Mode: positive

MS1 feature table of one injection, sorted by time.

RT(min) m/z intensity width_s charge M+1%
12.19 115.966 4.0e1 55 - -
12.19 101.012 1.0e1 11 - -
12.19 499.408 9.1e0 4 - -
12.19 350.319 1.7e1 5 - -
12.20 101.508 1.1e1 11 - -
12.21 371.270 2.2e1 4 - -
12.21 100.014 1.3e1 4 - -
12.21 158.005 1.2e1 2 - -
12.21 178.994 9.1e0 4 - -
12.22 101.069 1.2e1 9 - -
12.22 102.093 1.1e1 15 - -
12.24 201.006 1.2e1 13 - -
12.24 112.964 1.5e1 6 - -
12.24 528.410 9.1e0 5 - -
12.24 163.991 9.0e0 7 - -
12.25 100.956 9.1e0 4 - -
12.26 186.968 4.7e1 4 - -
12.26 100.010 1.8e1 6 - -
12.27 579.286 2.0e1 5 1 40
12.28 371.284 1.6e1 3 - -
12.28 410.352 1.3e1 7 - -
12.29 579.307 2.2e1 6 - -
12.30 154.969 1.7e1 8 - -
12.30 144.988 1.0e1 6 - -
12.30 556.454 9.1e0 3 - -
12.30 335.265 2.7e1 6 - -
12.31 113.013 2.4e1 10 - -
12.31 145.957 1.7e1 4 - -
12.32 137.967 1.1e1 11 - -
12.32 242.886 8.6e0 8 - -
12.33 140.960 1.5e1 5 - -
12.34 178.991 9.8e0 3 - -
12.35 117.952 1.0e1 4 - -
12.35 101.011 1.2e1 6 - -
12.36 143.964 4.5e1 17 - -
12.36 114.016 8.1e0 11 - -
12.37 165.986 1.9e1 5 - -
12.39 128.953 2.2e1 12 - -
12.39 380.343 1.3e1 3 - -
12.39 349.295 1.0e1 6 - -
12.39 454.364 9.1e0 9 - -
12.40 158.965 5.1e1 9 - -
12.40 140.994 3.1e1 8 - -
12.41 223.989 1.8e1 6 - -
12.41 161.972 8.1e0 4 - -
12.42 243.886 3.3e1 6 - -
12.44 117.961 1.6e1 3 - -
12.45 522.353 5.3e1 6 - -
12.45 142.992 1.7e1 4 - -
12.45 101.073 1.2e1 4 - -
12.45 153.982 9.3e0 6 - -
12.46 153.955 7.9e0 3 - -
12.46 125.967 8.1e0 6 - -
12.47 512.421 1.7e1 4 - -
12.48 112.520 2.3e1 3 - -
12.50 182.975 4.1e1 6 - -
12.50 112.964 1.5e1 6 - -
12.50 154.962 1.3e1 4 - -
12.51 145.955 2.6e1 3 - -
12.52 512.407 2.1e1 6 - -
12.52 556.458 1.7e1 6 - -
12.53 154.991 2.1e1 4 - -
12.53 286.901 8.1e0 4 - -
12.54 468.390 1.8e1 4 - -
12.57 243.888 2.6e1 5 - -
12.58 137.963 2.0e1 3 - -
12.58 140.957 1.7e1 6 - -
12.58 128.949 1.5e1 4 - -
12.58 101.511 9.1e0 4 - -
12.59 108.959 8.1e0 4 - -
12.60 149.022 1.9e1 10 - -
12.63 159.973 1.1e1 8 - -
12.64 142.993 1.3e1 3 - -
12.65 241.886 3.7e1 28 - -
12.65 158.006 9.1e0 8 - -
12.66 165.987 2.2e1 7 - -
12.67 103.957 8.0e0 7 - -
12.68 101.508 1.1e1 4 - -
12.68 112.517 2.7e1 30 - -
12.68 424.363 1.4e1 3 - -
12.68 125.968 1.1e1 8 - -
12.68 102.091 1.0e1 5 - -
12.68 153.961 9.6e0 3 - -
12.70 512.424 1.5e1 6 - -
12.70 469.404 1.1e1 7 - -
12.71 143.963 4.8e1 5 - -
12.71 243.891 3.1e1 2 - -
12.71 113.016 3.0e1 33 - -
12.72 128.954 2.5e1 9 - -
12.73 468.388 2.2e1 12 - -
12.74 473.346 2.4e1 5 - -
12.74 101.010 1.0e1 12 - -
12.74 111.981 1.6e1 7 - -
12.75 223.987 1.7e1 3 - -
12.75 130.969 1.6e1 3 - -
12.76 438.379 1.3e1 6 - -
12.78 159.969 1.1e1 5 - -
12.79 184.988 5.1e1 11 - -
12.79 111.520 4.7e1 47 - -
12.79 112.519 2.5e1 11 - -
12.79 142.995 1.6e1 3 - -
12.79 156.991 1.4e1 9 - -
12.79 245.889 1.2e1 4 - -
12.80 158.965 4.4e1 12 - -
12.81 452.384 1.3e1 7 - -
12.82 182.971 4.4e1 11 - -
12.82 471.255 9.7e0 4 - -
12.83 158.000 1.1e1 10 - -
12.83 110.520 8.8e0 4 - -
12.84 140.997 3.4e1 4 - -
12.84 112.955 1.0e1 5 - -
12.84 101.509 8.1e0 4 - -
12.86 165.981 2.0e1 6 - -
12.86 335.269 1.4e1 3 - -
12.87 363.315 1.8e1 8 - -
12.87 159.968 1.3e1 3 - -
12.87 512.416 1.2e1 5 - -
12.88 245.875 1.2e1 4 - -
12.89 140.956 1.2e1 6 - -
12.89 125.973 9.8e0 4 - -
12.90 111.519 4.3e1 4 - -
12.90 337.274 4.2e1 9 - -
12.90 141.983 3.5e1 7 - -
12.90 178.990 1.4e1 5 - -
12.91 429.328 3.1e1 3 - -
12.91 223.991 2.3e1 15 - -
12.91 284.911 1.0e1 7 - -
12.93 158.964 3.5e1 3 - -
12.93 114.015 8.4e0 4 - -
12.94 100.012 2.2e1 20 - -
12.94 128.955 1.9e1 4 - -
12.94 138.983 1.0e1 3 - -
12.95 124.957 1.0e1 8 - -
12.95 111.978 1.0e1 4 - -
12.95 452.395 9.1e0 5 - -
12.97 241.891 2.9e1 6 - -
12.97 364.325 1.1e1 5 - -
12.98 241.886 4.1e1 8 - -
12.98 313.906 7.6e0 2 - -
12.99 452.419 1.1e1 5 - -
13.00 337.280 4.7e1 7 - -
13.00 614.473 1.1e1 3 - -
13.01 143.961 5.2e1 13 - -
13.01 341.267 1.5e1 7 - -
13.01 407.341 1.1e1 3 - -
13.01 130.969 1.4e1 5 - -
13.02 182.968 4.7e1 6 - -
13.03 140.960 1.6e1 9 - -
13.04 223.989 2.1e1 7 - -
13.04 112.971 8.1e0 7 - -
13.06 117.962 2.0e1 9 - -
13.06 101.508 1.2e1 9 - -
13.06 350.321 8.1e0 5 - -
13.07 145.955 2.7e1 9 - -
13.07 101.070 2.1e1 10 - -
13.07 100.954 8.1e0 4 - -
13.08 385.301 1.9e1 6 - -
13.08 102.087 9.1e0 3 - -
13.09 110.017 4.6e1 11 - -
13.09 137.967 1.7e1 3 - -
13.10 112.518 3.7e1 46 - -
13.10 340.351 1.1e1 5 - -
13.10 102.091 8.1e0 4 - -
13.12 108.963 8.1e0 8 - -
13.12 113.963 3.8e1 7 - -
13.13 158.962 3.0e1 13 - -
13.13 156.989 1.3e1 7 - -
13.13 429.310 9.1e0 6 - -
13.15 113.017 3.8e1 26 - -
13.15 145.954 2.0e1 7 - -
13.15 125.971 1.4e1 11 - -
13.16 145.957 2.9e1 10 - -
13.17 243.887 3.9e1 9 - -
13.17 570.461 1.0e1 6 - -
13.17 163.992 1.0e1 3 - -
13.18 112.521 3.2e1 5 - -
13.19 245.890 1.8e1 6 - -
13.19 138.975 1.4e1 7 - -
13.19 101.011 1.3e1 10 - -
13.21 223.987 2.3e1 6 - -
13.22 241.885 3.7e1 8 - -
13.23 182.970 4.6e1 10 - -
13.23 115.967 3.5e1 35 - -
13.23 284.912 1.7e1 7 - -
13.23 531.402 1.2e1 6 - -
13.23 313.908 1.0e1 5 - -
13.23 100.960 1.0e1 5 - -
13.24 243.884 3.3e1 6 - -
13.24 487.367 1.1e1 5 - -
13.25 154.970 1.8e1 3 - -
13.25 137.966 1.6e1 6 - -
13.25 160.975 8.1e0 8 - -
13.27 117.957 1.3e1 5 - -
13.28 144.990 1.6e1 2 - -
13.28 165.991 2.5e1 3 - -
13.28 101.075 1.4e1 5 - -
13.29 113.967 4.1e1 11 - -
13.29 101.009 1.5e1 5 - -
13.30 101.011 1.3e1 6 - -
13.32 241.889 3.9e1 13 - -
